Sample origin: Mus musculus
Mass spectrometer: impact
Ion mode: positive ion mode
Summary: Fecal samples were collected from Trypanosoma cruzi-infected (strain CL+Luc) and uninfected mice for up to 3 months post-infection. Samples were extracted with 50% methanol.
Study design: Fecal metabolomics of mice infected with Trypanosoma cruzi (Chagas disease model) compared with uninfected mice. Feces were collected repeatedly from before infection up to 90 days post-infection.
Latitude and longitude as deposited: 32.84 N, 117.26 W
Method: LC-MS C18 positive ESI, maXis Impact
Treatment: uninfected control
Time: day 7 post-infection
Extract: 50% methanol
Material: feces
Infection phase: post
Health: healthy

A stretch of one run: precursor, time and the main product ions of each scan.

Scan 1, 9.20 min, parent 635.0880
strong (>30%): 635.0880
medium (5-30%): 117.0961 133.0916 175.1372 186.1300 313.1970 389.2498 447.2888 505.3345 563.3789 621.4148 632.1566 632.4022 633.1491

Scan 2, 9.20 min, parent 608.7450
strong (>30%): 605.4008 605.7397 606.0751
medium (5-30%): 87.0500 117.0965 133.0914 157.1309 175.1376 233.1746 387.2419 389.2562 439.2622 447.2916 505.3360

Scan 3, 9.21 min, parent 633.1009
strong (>30%): 117.0967 133.0914 175.1380 313.2006 331.2108 349.1846 389.2513 447.2935 505.3338 563.3752 621.4173 629.7424 630.0814
medium (5-30%): 99.0853

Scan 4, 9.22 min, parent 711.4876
strong (>30%): 87.0496 99.0858 115.0796 117.0954 133.0909 157.1270 175.1361 177.1162 233.1790 637.4151 667.4286 707.7956 708.1207 708.4692

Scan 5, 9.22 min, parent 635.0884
strong (>30%): 635.0878
medium (5-30%): 99.0857 117.0957 133.0917 175.1371 313.2001 349.1861 389.2503 447.2885 505.3278 563.3721 632.4042
weak (<5%): 87.0510 621.4131

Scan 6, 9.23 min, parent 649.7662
strong (>30%): 649.7639
medium (5-30%): 117.0959 175.1365 313.2026 389.2505 440.2694 447.2946 469.2902 505.3357 527.3303 563.3753 621.4141 625.3809 647.4271

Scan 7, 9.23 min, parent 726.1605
strong (>30%): 99.0862 115.0802 117.0959 133.0900 157.1266 175.1381 233.1771 389.2534 447.2934 505.3340 563.3796 621.4214 722.8029 723.1315

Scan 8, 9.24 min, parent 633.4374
strong (>30%): 99.0865 117.0963 175.1361 177.1178 233.1790 349.1886 389.2506 447.2887 505.3342 563.3747 621.4138 630.0787 630.4135 631.4014

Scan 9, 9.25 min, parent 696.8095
strong (>30%): 89.0653 99.0859 115.0801 117.0955 133.0905 144.0828 157.1269 175.1369 177.1160 233.1787 505.3277 535.3437 637.4158 693.7816

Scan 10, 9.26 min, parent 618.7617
strong (>30%): 117.0956 133.0916 175.1375 233.1784 305.1586 313.2005 331.2128 389.2508 421.2433 447.2961 505.3342 563.3779 595.3651 615.4085

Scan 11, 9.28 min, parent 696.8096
strong (>30%): 87.0504 99.0859 115.0799 117.0967 133.0887 157.1282 175.1374 177.1178 389.2513 405.2489 447.2880 505.3393 693.4506 693.7842

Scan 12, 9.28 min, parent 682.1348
strong (>30%): 89.0659 99.0856 115.0820 117.0959 133.0903 175.1373 389.2502 391.2359 432.2737 447.2852 463.2923 678.7791 679.1134 679.4552

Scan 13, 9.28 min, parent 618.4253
strong (>30%): 117.0957 157.1280 175.1370 233.1800 363.1983 389.2550 447.2975 505.3328 537.3233 563.3771 595.3704 615.0667 615.4043 615.7364

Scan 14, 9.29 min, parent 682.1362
strong (>30%): 89.0658 99.0851 115.0805 117.0960 133.0911 157.1273 175.1373 177.1172 233.1771 447.2915 505.3316 679.1158 679.4476
medium (5-30%): 389.2510

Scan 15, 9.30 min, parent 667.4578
strong (>30%): 87.0501 117.0961 133.0902 175.1378 233.1771 664.1030 664.4354 664.7753
medium (5-30%): 99.0836 371.2438 405.2469 463.2948 521.3325 637.4066

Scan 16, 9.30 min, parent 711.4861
strong (>30%): 117.0957 447.2928 707.7945 708.1299 708.4581
medium (5-30%): 99.0862 115.0802 133.0907 175.1371 389.2514 505.3377 563.3799 699.4120 708.7916

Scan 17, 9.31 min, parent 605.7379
strong (>30%): 605.7371
medium (5-30%): 117.0970 175.1373 313.2027 319.1768 371.2448 389.2538 447.2951 505.3325 563.3793 603.4119
weak (<5%): 255.1565 519.8381 548.3567

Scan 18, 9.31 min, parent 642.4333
strong (>30%): 117.0961 133.0908 175.1391 389.2534 447.2924 639.4197 639.7509 640.0862 640.4126 640.9106
medium (5-30%): 157.1251 505.3361 563.3745 621.4208

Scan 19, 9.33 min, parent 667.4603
strong (>30%): 87.0496 115.0796 117.0954 133.0912 157.1268 175.1372 177.1174 389.2523 447.2917 505.3377 563.3709 621.4194 664.1019 664.4368

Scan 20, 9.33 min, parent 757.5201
strong (>30%): 757.5207
medium (5-30%): 99.0857 117.0958 157.1261 175.1365 186.1273 233.1790 389.2535 447.2940 505.3353 563.3780 621.4211 679.4608 737.5000

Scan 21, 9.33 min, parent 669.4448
strong (>30%): 669.4405
medium (5-30%): 87.0496 89.0647 99.0862 115.0803 117.0964 133.0909 157.1274 175.1370 389.2462 447.2929 505.3356 563.3745 666.4214

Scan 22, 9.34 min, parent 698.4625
strong (>30%): 698.4598
medium (5-30%): 117.0959 133.0908 175.1370 233.1770 389.2518 447.2944 505.3346 563.3801 621.4163 679.4624 695.9723 696.2207 696.4604

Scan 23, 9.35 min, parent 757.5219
strong (>30%): 757.5212
medium (5-30%): 99.0857 117.0962 157.1262 175.1378 186.1275 233.1777 389.2527 447.2928 505.3361 563.3762 621.4187 679.4606 737.5054

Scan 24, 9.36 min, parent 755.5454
strong (>30%): 99.0856 115.0804 117.0961 157.1089 157.1265 175.1378 233.1779 389.2517 447.2945 505.3362 563.3759 621.4205 679.4592 737.5032

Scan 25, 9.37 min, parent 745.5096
strong (>30%): 115.0805 117.0963 133.0914 157.1265 175.1368 177.1170 233.1777 389.2498 447.2888 745.5176
medium (5-30%): 99.0856 505.3318 563.3745 621.4154

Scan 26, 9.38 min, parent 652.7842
strong (>30%): 115.0806 117.0962 133.0907 175.1372 233.1782 349.1879 389.2531 447.2896 505.3318 563.3775 639.3912 649.4230 649.7616
medium (5-30%): 621.4169

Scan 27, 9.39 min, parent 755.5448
strong (>30%): 99.0855 117.0960 157.1098 157.1260 175.1370 233.1788 389.2561 447.2924 505.3358 563.3777 621.4233 679.4603 732.4840 737.5021

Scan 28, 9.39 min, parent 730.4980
strong (>30%): 87.0497 89.0645 99.0859 115.0787 117.0964 133.0918 157.1267 175.1378 233.1781 727.1472 727.4805 727.8142 728.1421 728.4946

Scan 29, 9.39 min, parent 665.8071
strong (>30%): 663.4313 663.7683 664.1018
medium (5-30%): 87.0488 99.0869 117.0961 133.0911 175.1378 389.2526 447.2923 505.3356 563.3726 639.7554 663.0769

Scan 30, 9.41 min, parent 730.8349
strong (>30%): 87.0492 89.0661 99.0861 115.0796 117.0967 133.0904 157.1266 175.1373 177.1176 233.1794 727.1401 727.4706 728.4900 729.0029

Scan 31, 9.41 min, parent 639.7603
strong (>30%): 639.7596
medium (5-30%): 87.0499 99.0861 117.0967 175.1365 389.2535 447.2939 454.2867 505.3371 563.3750 621.4221 637.4309 637.6823 637.9362

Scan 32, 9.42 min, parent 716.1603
strong (>30%): 87.0498 89.0655 99.0856 115.0810 117.0963 133.0895 157.1276 175.1369 177.1167 233.1775 709.4762 712.8003 713.1364 713.4816

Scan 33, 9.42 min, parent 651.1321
strong (>30%): 648.7581 649.0918 649.4264
medium (5-30%): 117.0953 175.1378 389.2495 447.2923 505.3312 563.3780 621.4172 648.4440 648.6884 648.9427 649.1891

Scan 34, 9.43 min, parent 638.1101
strong (>30%): 99.0865 117.0965 133.0914 175.1364 389.2548 447.2958 505.3363 563.3765 595.3657 621.4201 634.7538 635.4120 635.6588
medium (5-30%): 448.2942

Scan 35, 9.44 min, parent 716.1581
strong (>30%): 89.0648 99.0851 115.0809 117.0965 133.0907 175.1369 177.1180 712.8041 713.1351
medium (5-30%): 157.1267 233.1779 447.2935 563.3715 621.4171

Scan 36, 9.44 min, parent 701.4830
strong (>30%): 698.4543 698.9547 699.4580
medium (5-30%): 99.0858 115.0801 117.0963 133.0909 157.1275 175.1389 637.4097 681.4362 698.1251 698.7961 699.9580

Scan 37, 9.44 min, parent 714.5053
strong (>30%): 117.0952 133.0892 175.1366 712.1314 712.4667 712.8014
medium (5-30%): 87.0508 99.0862 115.0794 166.0948 389.2509 447.2921 505.3296 711.4370

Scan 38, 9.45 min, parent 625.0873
strong (>30%): 625.0856
medium (5-30%): 117.0960 175.1374 313.2013 389.2542 432.2721 447.2933 505.3401 622.0294
weak (<5%): 233.1785 461.2929 551.3424 563.3769 621.4128

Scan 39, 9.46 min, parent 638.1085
strong (>30%): 99.0857 117.0961 133.0899 175.1375 363.2027 389.2525 447.2940 505.3395 563.3774 621.4227 634.4129 634.7476 635.0839 635.4171

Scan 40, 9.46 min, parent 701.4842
strong (>30%): 117.0962 698.4565 698.9562 699.4547
medium (5-30%): 87.0502 89.0649 99.0863 115.0810 133.0905 175.1370 177.1171 233.1789 698.1260 699.9654

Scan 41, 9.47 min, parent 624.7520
strong (>30%): 624.7510
medium (5-30%): 117.0959 133.0913 175.1365 313.2008 389.2534 447.2942 461.2934 490.3158 505.3387 551.3471 563.3788 621.4174 622.0342

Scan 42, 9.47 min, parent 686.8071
strong (>30%): 99.0861 117.0949 133.0901 175.1381 683.4504 683.7866 684.4616 684.9626 685.2130
medium (5-30%): 115.0808 157.1263 177.1176 447.2927 684.1284

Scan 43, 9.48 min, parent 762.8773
strong (>30%): 117.0965 175.1372 380.2490 389.2517 409.2686 438.2944 447.2977 467.3116 496.3311 505.3357 525.3528 621.4182 679.4614 737.5023

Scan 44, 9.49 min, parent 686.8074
strong (>30%): 87.0492 99.0853 117.0959 133.0912 175.1367 177.1163 447.2952 683.4471 683.7888 684.1191 684.4633 684.7193 684.9621 685.2110

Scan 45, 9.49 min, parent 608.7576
strong (>30%): 117.0951 157.1271 175.1370 333.1948 371.2471 389.2503 391.2386 410.2635 447.2945 468.3015 505.3393 563.3817 565.3596 605.4000

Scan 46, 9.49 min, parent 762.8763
strong (>30%): 117.0961 175.1370 233.1778 389.2529 409.2702 438.2922 447.2943 467.3110 496.3320 505.3361 525.3515 621.4218 679.4614 737.5034

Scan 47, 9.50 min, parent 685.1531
strong (>30%): 115.0808 117.0958 133.0909 157.1280 175.1382 177.1165 233.1778 389.2514 447.2911 505.3310 682.7785 683.1163 683.4490
medium (5-30%): 507.3145

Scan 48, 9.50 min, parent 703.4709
strong (>30%): 703.4698
medium (5-30%): 117.0962 175.1378 223.0678 299.0664 355.0739 359.0321 389.2520 433.2634 437.2368 447.2929 505.3379 563.3763 621.4197

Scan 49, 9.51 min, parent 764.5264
strong (>30%): 764.5287
medium (5-30%): 99.0858 117.0965 175.1371 409.2701 438.2915 447.2931 467.3114 496.3313 505.3334 525.3544 563.3771 621.4205 737.5036

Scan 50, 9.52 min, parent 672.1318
strong (>30%): 99.0865 117.0961 133.0898 157.1283 175.1371 389.2520 447.2903 477.3068 505.3346 668.7766 669.1175 669.4380 669.9317 670.4487

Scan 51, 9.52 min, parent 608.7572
strong (>30%): 117.0970 175.1361 313.2034 333.1916 389.2543 391.2354 447.2985 448.2981 449.2782 468.3014 505.3350 563.3752 605.4044 605.7318

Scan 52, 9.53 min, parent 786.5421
strong (>30%): 786.5415
medium (5-30%): 117.0963 175.1375 389.2527 447.2967 505.3358 563.3788 621.4200 679.4624 737.5030
weak (<5%): 157.1100 157.1255 186.1283 233.1788

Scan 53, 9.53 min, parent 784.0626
strong (>30%): 117.0961 175.1375 447.2954 505.3362 780.8497 781.1850 781.5197 781.8519
medium (5-30%): 233.1785 389.2539 563.3764 621.4178 679.4611 737.5007

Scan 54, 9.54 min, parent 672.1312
strong (>30%): 99.0856 117.0956 133.0897 175.1372 389.2531 447.2863 505.3294 563.3748 621.4157 668.7744 669.1091 669.4375 669.9341 670.4354

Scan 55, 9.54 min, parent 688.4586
strong (>30%): 688.4574
medium (5-30%): 117.0965 175.1369 233.1779 389.2521 440.2725 447.2949 505.3363 563.3730 621.4184 679.4585 684.9607 685.2128 685.4621

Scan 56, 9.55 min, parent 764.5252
strong (>30%): 764.5294
medium (5-30%): 117.0962 175.1370 380.2491 389.2531 409.2696 438.2897 447.2961 467.3121 496.3314 525.3505 621.4204 679.4615 737.5023

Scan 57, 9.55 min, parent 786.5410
strong (>30%): 786.5423
medium (5-30%): 117.0958 175.1369 186.1279 389.2535 447.2943 505.3367 563.3773 621.4161 679.4641
weak (<5%): 157.1261 233.1789 331.2122 737.5001

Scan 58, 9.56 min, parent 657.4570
strong (>30%): 87.0495 99.0859 115.0817 117.0956 133.0908 175.1387 389.2537 447.2933 477.3059 505.3376 563.3770 621.4183 654.0967 654.4357

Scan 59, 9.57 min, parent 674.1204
strong (>30%): 674.1176
medium (5-30%): 99.0865 117.0958 133.0908 175.1366 349.1861 389.2463 418.2591 447.2873 476.3011 505.3326 563.3727 621.4196 639.3936

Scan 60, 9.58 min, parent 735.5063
strong (>30%): 99.0865 115.0800 117.0960 133.0907 157.1273 175.1359 177.1167 233.1793 447.2811 732.1516 732.4884 732.8192 732.9944 733.4872

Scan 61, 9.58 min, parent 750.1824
strong (>30%): 99.0857 115.0808 117.0961 133.0908 157.1266 175.1377 233.1782 447.2915 505.3347 679.4616 746.4914 746.8231 747.1600 747.4885

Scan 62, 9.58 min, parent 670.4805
strong (>30%): 117.0961 447.2913 668.1052 668.4384 668.7748
medium (5-30%): 133.0918 175.1374 233.1788 389.2536 407.2279 418.2599 505.3340 563.3771 621.4150

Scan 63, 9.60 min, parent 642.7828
strong (>30%): 99.0853 117.0958 133.0885 157.1269 175.1385 389.2560 447.2930 505.3373 621.4176 639.1689 639.4171 639.6735 639.7607 640.4146

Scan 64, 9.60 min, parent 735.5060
strong (>30%): 87.0497 99.0858 115.0806 117.0960 133.0909 157.1273 175.1378 233.1774 447.2855 505.3352 732.1435 732.4869 732.7399 732.9961

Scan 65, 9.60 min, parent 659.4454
strong (>30%): 659.4430
medium (5-30%): 117.0959 133.0913 175.1370 233.1790 389.2544 396.2477 409.2696 447.2927 483.3057 505.3327 563.3763 621.4202 653.4054

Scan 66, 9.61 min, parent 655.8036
strong (>30%): 117.0960 175.1369 389.2516 447.2966 505.3401 563.3767 653.4290 653.7625 654.0975
medium (5-30%): 115.0807 133.0909 233.1792 371.2472 621.4187

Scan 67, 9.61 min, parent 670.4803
strong (>30%): 668.1061 668.4402 668.7756
medium (5-30%): 87.0503 115.0803 117.0970 157.1263 175.1371 389.2497 447.2945 505.3300 563.3737 644.4313 667.4099

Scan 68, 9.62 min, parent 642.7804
strong (>30%): 117.0957 133.0917 157.1261 175.1371 389.2531 435.2552 447.2958 505.3340 563.3811 621.4175 639.4182 639.6678 640.4064 640.9176

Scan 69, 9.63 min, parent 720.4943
strong (>30%): 87.0502 99.0866 115.0804 117.0958 133.0910 157.1276 175.1368 177.1152 233.1779 717.1392 717.4756 717.8078 718.1428 718.4818

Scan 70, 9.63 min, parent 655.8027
strong (>30%): 653.4292 653.7648 654.0997
medium (5-30%): 117.0966 133.0910 175.1369 186.1278 313.2021 389.2524 447.2930 454.2826 505.3375 563.3774 621.4187

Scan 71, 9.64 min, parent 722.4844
strong (>30%): 722.4826
medium (5-30%): 99.0863 117.0962 133.0909 175.1373 447.2920
weak (<5%): 87.0500 89.0648 115.0800 157.1281 177.1165 403.2518 505.3290 679.4578

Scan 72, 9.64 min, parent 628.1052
strong (>30%): 117.0957 175.1373 389.2514 410.2627 447.2958 449.2748 505.3360 507.3115 563.3754 621.4207 624.7476 625.0811 625.4148 626.4230

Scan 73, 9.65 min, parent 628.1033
strong (>30%): 117.0954 133.0903 175.1373 177.1174 389.2512 410.2650 447.2971 449.2747 505.3360 563.3765 621.4222 623.4014 625.0873 626.4265

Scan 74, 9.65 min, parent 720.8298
strong (>30%): 87.0494 115.0801 117.0959 133.0910 157.1275 175.1371 447.2926 505.3339 563.3752 717.1395 717.4754 717.8098
medium (5-30%): 99.0853 233.1773

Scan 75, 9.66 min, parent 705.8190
strong (>30%): 89.0658 99.0863 117.0960 133.0913 157.1275 175.1366 233.1788 447.2890 505.3303 702.4682 702.7957 703.1332 703.4724
medium (5-30%): 703.8005

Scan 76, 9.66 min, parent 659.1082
strong (>30%): 659.1082
medium (5-30%): 99.0860 117.0958 133.0914 157.1266 175.1382 233.1776 371.2442 389.2541 447.2914 505.3371 563.3735 621.4166 653.4099

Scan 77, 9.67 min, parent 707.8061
strong (>30%): 707.8072
medium (5-30%): 99.0865 117.0960 133.0905 157.1262 175.1381 447.2945 505.3378
weak (<5%): 89.0660 115.0789 177.1174 233.1786 446.2896 679.4549

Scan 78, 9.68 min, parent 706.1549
strong (>30%): 99.0863 115.0804 117.0960 133.0904 157.1277 175.1377 233.1780 389.2542 447.2936 505.3335 679.4617 702.4640 702.7924 703.1351

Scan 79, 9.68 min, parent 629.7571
strong (>30%): 629.7568
medium (5-30%): 117.0966 175.1378 371.2430 389.2547 447.2941 449.2738 505.3357 563.3779 621.4182 626.4283 628.1611
weak (<5%): 623.3957 626.9250

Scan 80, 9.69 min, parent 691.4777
strong (>30%): 99.0856 115.0805 117.0954 133.0912 157.1262 175.1381 233.1801 419.2648 447.2910 579.3679 688.1228 688.4608 688.7963 691.4740

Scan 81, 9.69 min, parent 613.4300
strong (>30%): 117.0966 133.0892 233.1768 375.2389 389.2507 405.2492 446.2873 447.2933 463.2875 505.3382 563.3788 579.3718 611.3903 611.9094

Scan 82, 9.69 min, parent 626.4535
strong (>30%): 117.0967 175.1372 389.2548 447.2950 505.3375 563.3766 621.4217 624.0779 624.4108 624.7469
medium (5-30%): 115.0811 391.2318 565.3589 623.3995

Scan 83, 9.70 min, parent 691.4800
strong (>30%): 99.0858 115.0804 117.0957 133.0906 157.1276 175.1372 177.1167 389.2495 447.2907 505.3310 563.3692 621.4202 688.1265 688.4599

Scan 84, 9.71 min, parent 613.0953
strong (>30%): 117.0965 157.1272 175.1368 233.1796 389.2563 405.2489 446.2853 447.2984 463.2882 475.3080 505.3396 563.3766 579.3743 611.3880

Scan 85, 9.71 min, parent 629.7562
strong (>30%): 629.7564
medium (5-30%): 117.0952 175.1370 389.2560 447.2963 468.3055 505.3366 563.3788 621.4156 623.4012 626.4266 626.6733 626.9236
weak (<5%): 439.2843

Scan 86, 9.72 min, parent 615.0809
strong (>30%): 615.0814
medium (5-30%): 117.0961 389.2535 447.2954 505.3369
weak (<5%): 133.0908 175.1363 388.2474 405.2473 446.2914 463.2882 504.3249 563.3738 579.3693

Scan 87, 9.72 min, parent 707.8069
strong (>30%): 707.8065
medium (5-30%): 117.0960 133.0918 157.1264 175.1376 233.1785 389.2529 393.2134 447.2938 498.3145 505.3369 563.3748 621.4173 679.4612

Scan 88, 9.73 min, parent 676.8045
strong (>30%): 117.0958 175.1376 447.2926 673.4490 673.7852 673.9547 674.2075 674.4557 674.7098
medium (5-30%): 99.0855 133.0916 157.1273 563.3747 674.1187

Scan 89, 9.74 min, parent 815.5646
strong (>30%): 815.5630
medium (5-30%): 117.0960 175.1374 389.2530 447.2971 505.3385 563.3755 621.4206 679.4613 737.5038 812.8922 813.2274 813.5624 813.8951

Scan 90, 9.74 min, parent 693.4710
strong (>30%): 693.4659
medium (5-30%): 117.0957 133.0908 175.1380 331.2063 389.2514 447.2927 505.3285 534.3384 563.3742 621.4171 679.4612 690.4717 691.4713

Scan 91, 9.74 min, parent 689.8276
strong (>30%): 117.0963 175.1373 389.2517 447.2927 505.3331 563.3754 621.4212 687.4534 687.7869 688.1223
medium (5-30%): 133.0905 157.1263 418.2580 679.4603
